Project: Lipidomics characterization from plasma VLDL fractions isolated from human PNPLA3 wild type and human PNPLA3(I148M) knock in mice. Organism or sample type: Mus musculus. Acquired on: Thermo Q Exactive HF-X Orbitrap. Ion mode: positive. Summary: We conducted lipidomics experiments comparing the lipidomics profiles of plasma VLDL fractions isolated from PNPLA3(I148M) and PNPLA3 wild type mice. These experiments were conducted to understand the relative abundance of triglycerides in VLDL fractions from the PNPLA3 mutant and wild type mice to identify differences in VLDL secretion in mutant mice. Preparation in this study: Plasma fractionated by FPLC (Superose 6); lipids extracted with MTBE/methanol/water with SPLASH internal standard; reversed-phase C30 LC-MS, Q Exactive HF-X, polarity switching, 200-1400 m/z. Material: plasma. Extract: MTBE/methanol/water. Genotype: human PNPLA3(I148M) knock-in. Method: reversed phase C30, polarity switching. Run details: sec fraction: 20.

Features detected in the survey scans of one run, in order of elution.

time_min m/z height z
22.59 295.1513 1.3e5 -
22.60 885.7893 2.8e5 1
22.60 659.6035 2.5e5 -
22.60 331.2090 1.8e5 -
22.60 378.3210 1.6e5 -
22.60 343.2457 1.5e5 -
22.62 760.6664 5.0e5 -
22.62 257.1360 1.9e5 -
22.62 951.8706 1.9e5 1
22.62 321.2643 1.9e5 -
22.62 255.1449 1.8e5 -
22.62 509.4751 1.4e5 -
22.63 372.2802 1.7e5 -
22.65 739.5720 3.8e5 -
22.65 207.0852 3.5e5 -
22.65 227.1002 3.4e5 -
22.65 947.8818 2.8e5 -
22.65 814.7150 2.3e5 -
22.65 751.6327 2.3e5 -
22.65 705.5909 2.2e5 -
22.65 876.8402 1.7e5 -
22.65 270.1423 1.6e5 -
22.66 443.1831 3.7e5 -
22.66 437.1935 2.8e5 -
22.66 268.1398 1.8e5 -
22.66 571.4615 1.8e5 -
22.66 573.9002 1.7e5 -
22.66 385.2926 1.7e5 -
22.66 735.6377 1.6e5 -
22.66 244.1404 1.5e5 -
22.66 440.3850 1.4e5 -
22.68 335.9782 1.8e5 -
22.68 320.2559 1.7e5 -
22.68 293.2085 1.6e5 -
22.68 279.1437 1.6e5 -
22.68 245.1362 1.5e5 -
22.68 311.1447 1.5e5 -
22.69 770.6902 3.0e5 -
22.69 369.2977 2.2e5 -
22.69 210.0850 1.8e5 -
22.69 994.0717 1.6e5 -
22.69 325.1982 1.4e5 -
22.69 228.1457 1.4e5 -
22.69 304.1210 1.2e5 -
22.71 785.6886 3.2e5 -
22.71 965.0368 2.4e5 1
22.71 222.1349 1.6e5 -
22.71 227.1867 1.5e5 -
22.72 914.8546 3.8e5 1
22.73 420.3319 2.6e5 -
22.73 208.1695 1.7e5 -
22.75 219.0861 4.0e5 -
22.75 419.3153 3.8e5 -
22.75 354.3365 3.8e5 -
22.75 425.3661 2.8e5 -
22.75 505.5091 2.7e5 -
22.75 211.0965 2.2e5 -
22.75 207.1492 2.2e5 -
22.75 209.1648 2.1e5 -
22.75 432.2804 1.9e5 -
22.75 214.1801 1.9e5 -
22.75 477.4783 1.9e5 -
22.75 381.3404 1.8e5 -
22.75 328.2845 1.7e5 -
22.75 694.6896 1.5e5 -
22.76 270.2426 5.0e5 -
22.76 261.2424 4.8e5 -
22.76 205.1950 4.0e5 -
22.76 719.6500 4.0e5 -
22.76 972.8964 3.6e5 1
22.76 995.9862 3.5e5 -
22.76 332.1489 3.3e5 -
22.76 221.2264 3.2e5 -
22.76 245.2262 3.0e5 -
22.76 637.6246 2.8e5 -
22.76 294.1549 2.7e5 -
22.76 591.5677 2.7e5 -
22.76 361.0334 2.5e5 -
22.76 329.2447 2.2e5 -
22.76 593.5684 2.2e5 -
22.76 577.5135 2.2e5 -
22.76 204.1240 2.1e5 -
22.76 211.1440 1.8e5 -
22.76 253.1908 1.7e5 -
22.76 729.7598 1.5e5 -
22.76 311.2077 1.4e5 -
22.76 371.1017 1.4e5 -
22.78 239.1272 5.2e5 -
22.78 273.2575 5.0e5 -
22.78 213.1597 4.8e5 -
22.78 231.0935 4.8e5 -
22.78 201.1639 4.3e5 -
22.78 279.0932 4.0e5 -
22.78 278.2687 4.0e5 -
22.78 261.2575 3.9e5 -
22.78 371.3154 3.7e5 -
22.78 313.2878 3.6e5 -
22.78 658.6521 3.4e5 -
22.78 1025.9898 2.9e5 -
22.78 224.9022 2.9e5 -
